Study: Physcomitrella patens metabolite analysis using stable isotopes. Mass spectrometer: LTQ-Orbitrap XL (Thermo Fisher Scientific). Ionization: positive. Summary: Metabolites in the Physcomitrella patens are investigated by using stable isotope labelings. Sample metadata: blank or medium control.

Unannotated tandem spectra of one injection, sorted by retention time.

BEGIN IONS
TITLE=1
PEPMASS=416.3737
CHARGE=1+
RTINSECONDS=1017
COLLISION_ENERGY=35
129.1571 9
236.1777 8
271.0039 11
341.8339 17
354.8396 9
363.0231 12
370.2484 62
371.0965 100
374.8536 61
375.7502 9
387.6717 18
390.9721 26
398.6835 13
410.8698 9
END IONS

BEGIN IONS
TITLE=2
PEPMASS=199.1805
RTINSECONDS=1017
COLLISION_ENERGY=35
74.0312 67
100.1304 25
117.0802 6
127.0314 3
153.1188 4
158.0751 100
162.9886 6
181.0249 20
END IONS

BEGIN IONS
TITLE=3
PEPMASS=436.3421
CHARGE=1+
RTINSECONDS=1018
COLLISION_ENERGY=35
390.9594 100
END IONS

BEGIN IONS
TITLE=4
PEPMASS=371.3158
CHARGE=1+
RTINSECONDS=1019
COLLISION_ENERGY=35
110.9952 12
128.9709 62
147.0222 47
240.8636 46
259.0144 100
329.9726 8
352.9557 12
355.0740 16
359.0257 4
END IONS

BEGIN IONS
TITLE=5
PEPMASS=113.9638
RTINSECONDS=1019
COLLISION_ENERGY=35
69.0614 7
72.8801 100
84.1058 7
86.1147 20
87.0506 9
105.1338 8
END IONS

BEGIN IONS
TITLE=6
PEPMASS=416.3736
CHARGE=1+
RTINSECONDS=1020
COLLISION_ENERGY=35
259.2856 5
284.2104 4
358.7750 5
359.6676 5
369.2729 4
370.7955 100
375.2964 11
386.3613 7
393.1317 8
397.4416 5
398.0659 5
398.7744 12
400.0756 4
407.8452 8
END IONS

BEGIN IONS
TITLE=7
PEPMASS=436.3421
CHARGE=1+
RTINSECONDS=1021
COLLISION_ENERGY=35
390.4785 24
391.1336 100
END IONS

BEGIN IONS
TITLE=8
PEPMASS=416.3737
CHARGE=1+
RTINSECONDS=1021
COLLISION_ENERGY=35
291.0397 4
309.2038 12
316.1169 5
342.2258 10
347.3709 6
353.0065 4
359.4259 11
371.2893 100
374.9814 7
380.1774 6
380.8596 6
385.9731 4
398.1078 14
407.2209 7
END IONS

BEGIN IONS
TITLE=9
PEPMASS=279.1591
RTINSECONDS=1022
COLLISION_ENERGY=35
149.0822 19
167.0071 8
201.1213 20
204.8342 100
238.0722 14
260.9689 11
279.1630 3
END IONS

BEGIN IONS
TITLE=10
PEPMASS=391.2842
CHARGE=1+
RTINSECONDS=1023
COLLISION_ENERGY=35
149.0549 100
150.0448 4
166.9509 21
260.1734 13
260.8955 8
278.9297 36
349.8150 4
END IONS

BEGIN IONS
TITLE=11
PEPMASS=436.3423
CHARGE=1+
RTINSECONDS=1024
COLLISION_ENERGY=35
390.4100 17
391.0282 100
END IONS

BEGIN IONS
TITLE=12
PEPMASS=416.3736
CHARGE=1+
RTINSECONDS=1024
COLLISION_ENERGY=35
353.2714 6
355.8900 7
359.9044 3
369.7578 6
371.0302 100
373.7515 6
374.9294 13
375.7072 7
380.9347 5
392.3812 5
394.0132 7
397.9360 12
398.9002 7
END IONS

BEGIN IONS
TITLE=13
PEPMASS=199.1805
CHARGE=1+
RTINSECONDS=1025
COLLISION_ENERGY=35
74.0830 69
99.9678 17
127.0148 4
153.1287 4
157.0828 4
158.1345 100
171.1227 3
181.0675 20
END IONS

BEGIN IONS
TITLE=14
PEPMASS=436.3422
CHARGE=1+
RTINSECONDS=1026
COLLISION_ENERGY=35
279.0350 3
390.2289 6
390.9909 100
END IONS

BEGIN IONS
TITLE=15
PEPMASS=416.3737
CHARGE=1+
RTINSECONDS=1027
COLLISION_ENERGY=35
164.9541 5
289.9429 3
295.8265 5
356.6612 3
358.0181 4
370.2108 32
371.0082 100
371.8897 5
374.9847 22
379.8371 13
381.0380 9
387.8363 4
397.9267 21
407.6714 4
END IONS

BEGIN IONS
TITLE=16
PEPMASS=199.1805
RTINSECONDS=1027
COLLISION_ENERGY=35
72.0534 4
100.1336 30
111.1448 3
117.1413 5
127.0953 3
153.1617 5
158.0137 100
181.0574 22
190.0196 4
END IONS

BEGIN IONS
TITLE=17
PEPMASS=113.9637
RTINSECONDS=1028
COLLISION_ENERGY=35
55.0742 9
70.0243 22
71.9933 17
72.9766 100
82.0642 16
86.0436 24
95.9681 8
97.0545 6
99.0949 3
END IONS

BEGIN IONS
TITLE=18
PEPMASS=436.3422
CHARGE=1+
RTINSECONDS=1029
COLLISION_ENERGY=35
390.9554 100
END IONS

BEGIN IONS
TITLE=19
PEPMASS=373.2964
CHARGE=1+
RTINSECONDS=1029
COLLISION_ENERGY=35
244.2146 51
286.3584 10
314.2814 100
END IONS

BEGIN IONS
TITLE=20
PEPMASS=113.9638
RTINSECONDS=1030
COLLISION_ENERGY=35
70.1031 26
70.8933 4
72.0851 26
72.9917 100
82.0013 11
85.0417 6
86.0695 16
92.9110 77
96.1170 17
97.1213 8
98.0878 7
98.9462 11
END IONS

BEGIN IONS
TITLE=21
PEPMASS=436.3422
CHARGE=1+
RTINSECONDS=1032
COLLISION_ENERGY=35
390.3056 10
390.9958 100
END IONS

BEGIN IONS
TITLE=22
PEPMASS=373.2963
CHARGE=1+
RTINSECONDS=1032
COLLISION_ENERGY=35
244.2792 53
286.3088 9
314.3514 100
331.7892 3
END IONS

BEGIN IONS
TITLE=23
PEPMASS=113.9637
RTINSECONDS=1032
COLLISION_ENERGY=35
70.1017 27
73.0955 100
84.0455 3
86.0357 20
99.1143 10
110.9923 6
END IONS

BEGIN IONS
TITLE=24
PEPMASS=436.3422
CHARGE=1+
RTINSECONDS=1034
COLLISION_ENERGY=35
390.4825 18
391.1382 100
END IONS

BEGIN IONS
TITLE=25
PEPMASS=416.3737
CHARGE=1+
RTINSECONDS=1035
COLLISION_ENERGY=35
237.2175 3
289.9874 3
353.1633 7
370.3040 25
371.0422 100
371.8692 4
373.0290 3
374.6979 26
398.0728 12
398.8785 5
END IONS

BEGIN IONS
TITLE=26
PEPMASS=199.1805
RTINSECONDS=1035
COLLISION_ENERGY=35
74.0293 66
100.0481 23
127.0038 4
152.9204 4
158.0961 100
163.1130 4
181.0343 18
183.9428 3
END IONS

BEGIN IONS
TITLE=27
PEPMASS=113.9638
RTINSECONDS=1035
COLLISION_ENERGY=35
55.0112 10
55.9911 4
71.9984 90
73.0193 100
73.9661 3
83.0035 10
83.9292 4
85.0936 3
86.0166 25
90.9919 14
95.9291 35
99.0273 4
END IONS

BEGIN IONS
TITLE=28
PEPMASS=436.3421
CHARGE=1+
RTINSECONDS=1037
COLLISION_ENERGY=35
390.4062 17
391.1093 100
END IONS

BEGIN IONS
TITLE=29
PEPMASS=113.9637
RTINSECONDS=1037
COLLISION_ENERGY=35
69.0625 4
70.0421 21
97.0272 9
99.0238 23
103.0504 3
104.8691 100
END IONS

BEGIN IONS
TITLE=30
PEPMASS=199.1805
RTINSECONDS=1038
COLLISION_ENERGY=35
74.0677 80
100.0744 23
117.1103 8
127.0539 3
153.0861 5
157.9456 100
163.0883 5
181.0646 23
183.9984 4
190.1001 4
END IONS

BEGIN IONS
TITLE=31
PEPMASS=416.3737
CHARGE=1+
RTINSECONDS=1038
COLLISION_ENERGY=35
251.1986 5
258.7485 6
279.9713 8
318.3009 13
352.3746 13
353.3326 6
355.9324 6
371.2018 100
378.0685 5
387.9612 4
389.1313 6
397.9884 24
398.9000 9
401.2696 5
END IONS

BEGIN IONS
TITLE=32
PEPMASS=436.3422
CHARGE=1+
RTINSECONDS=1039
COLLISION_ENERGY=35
391.0007 100
END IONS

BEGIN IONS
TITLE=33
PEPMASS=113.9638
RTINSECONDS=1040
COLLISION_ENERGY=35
55.0847 14
55.9692 4
67.9734 4
70.0297 11
72.9905 100
82.9208 12
86.0220 34
86.9012 17
91.1055 5
96.0235 32
98.8938 14
105.0846 24
END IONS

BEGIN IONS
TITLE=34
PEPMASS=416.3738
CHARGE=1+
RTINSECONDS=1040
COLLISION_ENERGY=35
312.1182 7
353.9466 7
356.0394 10
358.9106 6
361.2619 5
369.9279 8
371.0604 100
372.0400 5
375.0103 24
377.9309 6
380.1364 9
388.3906 15
398.7680 8
410.7398 19
END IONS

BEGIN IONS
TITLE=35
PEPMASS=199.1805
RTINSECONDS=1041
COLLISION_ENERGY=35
74.0493 76
100.0642 22
117.1216 10
127.0640 4
139.1021 3
153.1757 5
158.0780 100
163.0181 8
181.1104 21
183.9687 6
END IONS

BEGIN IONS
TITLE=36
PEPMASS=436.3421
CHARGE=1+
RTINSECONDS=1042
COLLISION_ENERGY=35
390.4637 7
391.0704 100
END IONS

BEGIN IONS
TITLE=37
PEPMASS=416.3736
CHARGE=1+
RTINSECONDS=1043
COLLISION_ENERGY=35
285.0876 4
287.2961 5
323.0011 5
357.2555 16
359.7888 14
370.1069 8
370.9996 100
372.7153 8
374.8191 21
380.0244 3
398.1473 8
END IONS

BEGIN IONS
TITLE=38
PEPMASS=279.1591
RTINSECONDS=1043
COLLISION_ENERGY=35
149.1076 31
166.9720 11
201.1552 21
204.8409 100
237.9891 15
243.2001 4
252.7609 3
261.0927 15
END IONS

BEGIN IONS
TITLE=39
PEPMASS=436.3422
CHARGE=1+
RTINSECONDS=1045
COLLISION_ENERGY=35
390.3937 12
391.0434 100
END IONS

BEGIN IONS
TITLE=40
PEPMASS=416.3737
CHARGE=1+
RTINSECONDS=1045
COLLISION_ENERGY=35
287.2094 4
341.1123 3
342.9795 5
366.9997 7
370.1000 39
371.1439 100
372.6945 5
374.9625 18
380.1843 3
393.0111 14
395.4800 8
398.0803 18
399.0261 13
406.8296 8
END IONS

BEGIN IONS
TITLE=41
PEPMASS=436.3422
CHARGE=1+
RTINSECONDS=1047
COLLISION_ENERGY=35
390.4419 12
391.1106 100
END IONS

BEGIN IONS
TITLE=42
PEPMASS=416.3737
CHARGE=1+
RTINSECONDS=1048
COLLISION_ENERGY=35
239.1451 5
242.1639 4
259.0637 6
326.3267 5
328.2691 4
328.9962 6
354.0937 7
357.0746 9
370.0525 18
371.1145 100
375.0178 17
375.9152 6
398.0730 21
411.4792 5
END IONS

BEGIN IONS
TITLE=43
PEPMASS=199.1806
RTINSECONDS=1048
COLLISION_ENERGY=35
74.0769 67
100.0752 25
117.0436 3
127.0792 5
153.0913 4
158.0461 100
170.8974 4
181.1985 21
END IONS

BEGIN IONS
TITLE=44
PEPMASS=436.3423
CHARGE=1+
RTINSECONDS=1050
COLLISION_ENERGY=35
390.4600 21
391.1558 100
END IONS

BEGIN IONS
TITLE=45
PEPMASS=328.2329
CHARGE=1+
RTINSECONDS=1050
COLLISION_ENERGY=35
283.2297 100
END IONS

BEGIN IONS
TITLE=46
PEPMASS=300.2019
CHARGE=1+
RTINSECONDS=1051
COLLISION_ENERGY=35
258.7937 8
283.1923 100
END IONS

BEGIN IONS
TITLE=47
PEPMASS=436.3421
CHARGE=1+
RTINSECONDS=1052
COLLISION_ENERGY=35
391.0639 100
END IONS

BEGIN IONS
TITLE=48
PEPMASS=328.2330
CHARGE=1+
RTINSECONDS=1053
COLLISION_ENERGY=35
283.1998 100
END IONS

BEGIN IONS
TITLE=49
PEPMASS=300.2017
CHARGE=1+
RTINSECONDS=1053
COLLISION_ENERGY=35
258.9718 8
283.1278 100
END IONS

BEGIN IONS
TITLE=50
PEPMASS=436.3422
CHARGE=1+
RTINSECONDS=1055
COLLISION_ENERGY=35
390.9934 100
END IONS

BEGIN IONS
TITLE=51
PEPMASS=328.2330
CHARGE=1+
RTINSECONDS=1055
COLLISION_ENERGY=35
283.1619 100
END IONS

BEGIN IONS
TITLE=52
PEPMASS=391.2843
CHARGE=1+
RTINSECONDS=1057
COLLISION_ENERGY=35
149.0002 100
150.1476 4
167.0815 18
259.9313 8
260.7975 15
278.9188 37
END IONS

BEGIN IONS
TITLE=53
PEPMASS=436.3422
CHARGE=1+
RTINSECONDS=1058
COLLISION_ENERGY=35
390.3952 13
391.0390 100
END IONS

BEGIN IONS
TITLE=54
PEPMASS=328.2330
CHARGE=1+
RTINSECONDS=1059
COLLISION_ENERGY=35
282.1387 3
283.1558 100
287.0968 5
309.9886 4
END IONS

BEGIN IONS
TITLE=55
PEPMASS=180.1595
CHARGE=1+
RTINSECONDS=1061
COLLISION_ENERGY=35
58.0838 6
88.0950 16
90.0281 37
108.9681 7
112.1003 30
124.1046 14
138.0516 24
139.0607 100
152.1069 44
157.0761 12
158.9992 15
160.1242 10
162.1365 74
163.1013 77
END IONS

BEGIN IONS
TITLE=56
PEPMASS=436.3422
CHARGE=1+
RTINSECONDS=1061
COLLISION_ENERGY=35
391.0718 100
END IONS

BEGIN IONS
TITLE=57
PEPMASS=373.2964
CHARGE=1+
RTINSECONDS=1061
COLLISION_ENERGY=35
244.2278 16
314.2408 100
END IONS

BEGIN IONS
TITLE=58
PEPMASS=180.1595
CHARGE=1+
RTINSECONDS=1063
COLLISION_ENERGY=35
96.0382 10
98.0789 6
108.0725 19
111.9839 35
135.1644 17
136.1716 8
138.0129 8
138.8884 31
150.1448 7
152.1431 35
159.0504 10
162.0259 100
163.0966 66
168.8503 6
END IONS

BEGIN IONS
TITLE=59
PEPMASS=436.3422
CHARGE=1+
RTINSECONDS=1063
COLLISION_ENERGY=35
390.9694 100
END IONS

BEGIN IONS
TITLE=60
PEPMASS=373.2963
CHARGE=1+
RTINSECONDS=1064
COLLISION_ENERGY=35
244.2107 20
314.2631 100
END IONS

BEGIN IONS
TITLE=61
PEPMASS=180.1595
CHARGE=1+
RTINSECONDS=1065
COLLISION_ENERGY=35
59.0789 14
89.9675 13
112.0804 48
134.1064 49
136.9463 17
138.0124 66
138.9031 81
151.1345 23
152.1508 47
156.9963 15
160.0391 33
162.1918 100
163.1534 28
170.8580 17
END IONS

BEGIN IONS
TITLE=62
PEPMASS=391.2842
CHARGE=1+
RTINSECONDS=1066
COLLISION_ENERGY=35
149.0127 100
166.9810 23
260.0185 6
279.1168 34
373.1780 4
END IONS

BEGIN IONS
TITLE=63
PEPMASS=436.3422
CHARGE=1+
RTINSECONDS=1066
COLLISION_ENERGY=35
390.9960 100
END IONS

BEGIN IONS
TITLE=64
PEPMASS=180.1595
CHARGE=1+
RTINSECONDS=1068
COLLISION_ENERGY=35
69.9375 10
79.1120 16
89.9051 9
112.1185 45
133.8859 41
134.9713 16
136.1075 19
138.9783 100
143.9308 10
152.1866 61
157.0234 21
160.0470 26
162.1103 79
163.1261 86
END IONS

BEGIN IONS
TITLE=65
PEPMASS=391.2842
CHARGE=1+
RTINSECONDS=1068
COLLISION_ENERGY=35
149.1294 100
167.0688 26
278.8851 42
373.1636 3
END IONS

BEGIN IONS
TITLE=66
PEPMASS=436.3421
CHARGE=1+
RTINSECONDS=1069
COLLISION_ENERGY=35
390.3949 12
391.0963 100
END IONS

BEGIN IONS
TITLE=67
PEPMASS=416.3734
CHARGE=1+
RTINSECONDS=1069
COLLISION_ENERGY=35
129.1193 4
352.1505 6
370.3079 31
371.2293 100
374.9991 11
376.0456 10
381.1524 4
397.3320 4
398.0652 11
399.2207 10
401.9613 3
END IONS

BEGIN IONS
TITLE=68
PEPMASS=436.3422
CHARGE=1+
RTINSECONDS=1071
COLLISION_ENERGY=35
390.3502 13
391.0006 100
END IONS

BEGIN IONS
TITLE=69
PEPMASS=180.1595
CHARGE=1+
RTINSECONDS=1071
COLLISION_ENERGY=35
87.9149 17
89.9401 21
105.0280 11
106.9457 8
112.0883 48
124.0898 10
134.0966 26
138.1014 47
139.0692 100
145.1001 8
156.0526 8
156.9523 16
162.1920 84
170.7992 14
END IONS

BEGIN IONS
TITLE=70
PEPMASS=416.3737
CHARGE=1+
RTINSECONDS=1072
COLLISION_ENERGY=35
355.8775 4
371.0649 100
373.7684 4
374.9353 7
396.7503 4
400.4577 7
401.1386 3
END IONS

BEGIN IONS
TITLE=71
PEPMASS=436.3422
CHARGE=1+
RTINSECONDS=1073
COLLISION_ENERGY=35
390.3505 14
391.1222 100
END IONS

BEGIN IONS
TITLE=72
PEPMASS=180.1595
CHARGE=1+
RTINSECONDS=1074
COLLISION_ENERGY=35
80.0933 14
82.0735 9
88.1015 21
90.0515 26
104.0172 10
108.0544 26
111.9035 37
134.1518 24
136.0834 9
136.9711 6
139.0354 100
145.1216 16
152.0155 51
163.1851 43
END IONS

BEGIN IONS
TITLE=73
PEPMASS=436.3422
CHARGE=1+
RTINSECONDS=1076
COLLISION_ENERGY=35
390.9490 100
END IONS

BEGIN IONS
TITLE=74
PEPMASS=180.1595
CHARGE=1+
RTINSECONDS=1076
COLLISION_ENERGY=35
80.8928 5
87.9882 5
89.9733 18
97.9128 4
103.1306 4
108.1380 12
112.0336 39
122.0215 9
125.0293 7
138.1187 29
139.0204 83
150.9156 4
155.8826 6
162.1265 100
END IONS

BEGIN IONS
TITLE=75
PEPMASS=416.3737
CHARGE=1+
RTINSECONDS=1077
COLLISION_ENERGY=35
230.1093 9
237.1402 12
327.0689 6
356.1473 18
371.2890 100
374.4402 20
375.0428 8
379.7962 6
381.2872 11
387.0694 11
394.9061 11
398.0074 15
399.0013 15
401.0810 9
END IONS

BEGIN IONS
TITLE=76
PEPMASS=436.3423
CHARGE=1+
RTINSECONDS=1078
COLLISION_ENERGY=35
390.9951 100
END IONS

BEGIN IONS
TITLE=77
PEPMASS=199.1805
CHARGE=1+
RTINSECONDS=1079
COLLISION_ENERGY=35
74.0542 67
100.0248 26
153.0552 7
155.0652 3
158.0035 100
163.1140 3
181.1982 19
189.8187 3
END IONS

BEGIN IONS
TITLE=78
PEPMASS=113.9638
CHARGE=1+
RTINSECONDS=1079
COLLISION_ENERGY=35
70.0435 48
73.0104 100
78.9586 55
82.1176 27
83.0560 21
94.0289 3
97.1007 68
99.0052 11
111.0895 21
END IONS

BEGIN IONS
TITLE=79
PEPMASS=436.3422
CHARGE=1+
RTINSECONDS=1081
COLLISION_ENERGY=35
390.3046 16
391.1051 100
END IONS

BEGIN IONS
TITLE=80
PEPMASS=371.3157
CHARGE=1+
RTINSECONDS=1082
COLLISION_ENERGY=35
111.1150 8
129.0288 48
147.0214 60
241.2886 10
259.0554 100
298.1177 3
311.2240 6
325.2790 6
329.9896 10
335.1343 3
352.9743 14
353.8278 6
355.1506 9
END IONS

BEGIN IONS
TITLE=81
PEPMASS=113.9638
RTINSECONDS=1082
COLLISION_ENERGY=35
57.0279 4
58.0653 5
73.0171 100
74.0709 5
83.0565 9
85.0929 4
86.0876 9
87.0989 15
92.9296 59
96.1284 30
98.8597 13
END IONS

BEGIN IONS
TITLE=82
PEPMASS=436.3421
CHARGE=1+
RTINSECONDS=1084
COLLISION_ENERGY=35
390.9629 100
END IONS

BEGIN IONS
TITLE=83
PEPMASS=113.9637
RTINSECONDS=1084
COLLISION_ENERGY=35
70.0829 6
72.9114 100
82.1086 4
85.0355 11
90.0683 18
96.0113 22
97.1314 15
98.9851 5
101.8552 47
END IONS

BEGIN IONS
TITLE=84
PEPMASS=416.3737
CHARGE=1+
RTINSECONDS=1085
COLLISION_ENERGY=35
255.8373 3
310.6945 6
322.6953 3
369.8809 9
370.9623 100
374.8625 28
375.6782 4
377.7122 8
388.3011 3
392.7448 8
398.0624 4
398.9527 7
END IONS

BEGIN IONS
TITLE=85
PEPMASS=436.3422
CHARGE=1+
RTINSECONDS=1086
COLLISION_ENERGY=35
391.1253 100
END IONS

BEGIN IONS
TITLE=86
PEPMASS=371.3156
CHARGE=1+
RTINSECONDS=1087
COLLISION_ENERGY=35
111.1098 11
128.9022 66
147.0321 61
195.1531 4
259.1326 100
273.3055 4
295.2980 5
324.8235 12
326.2493 4
329.6652 8
334.9645 7
342.0112 3
352.7551 7
355.1921 11
END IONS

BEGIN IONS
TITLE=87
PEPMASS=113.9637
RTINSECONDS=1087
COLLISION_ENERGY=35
57.0845 4
73.0685 100
78.9949 13
83.9695 5
84.9628 4
96.0503 83
98.9616 11
END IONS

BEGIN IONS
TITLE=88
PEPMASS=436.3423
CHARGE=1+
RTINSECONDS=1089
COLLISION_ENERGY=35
391.1617 100
END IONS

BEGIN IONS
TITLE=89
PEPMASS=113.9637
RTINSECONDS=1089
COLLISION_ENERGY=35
67.0941 8
73.0074 100
79.0857 5
82.9088 5
83.8811 19
86.1041 13
92.9992 85
97.0911 24
105.0822 11
END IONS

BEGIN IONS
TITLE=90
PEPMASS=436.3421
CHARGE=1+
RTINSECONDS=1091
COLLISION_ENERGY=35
391.0418 100
END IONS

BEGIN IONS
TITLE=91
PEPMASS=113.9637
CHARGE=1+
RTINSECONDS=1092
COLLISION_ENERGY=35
70.0995 29
72.9614 100
79.0119 6
81.9633 5
84.0923 16
86.0904 18
94.1109 21
96.0919 17
97.0226 30
98.8889 5
102.0926 77
105.0024 23
END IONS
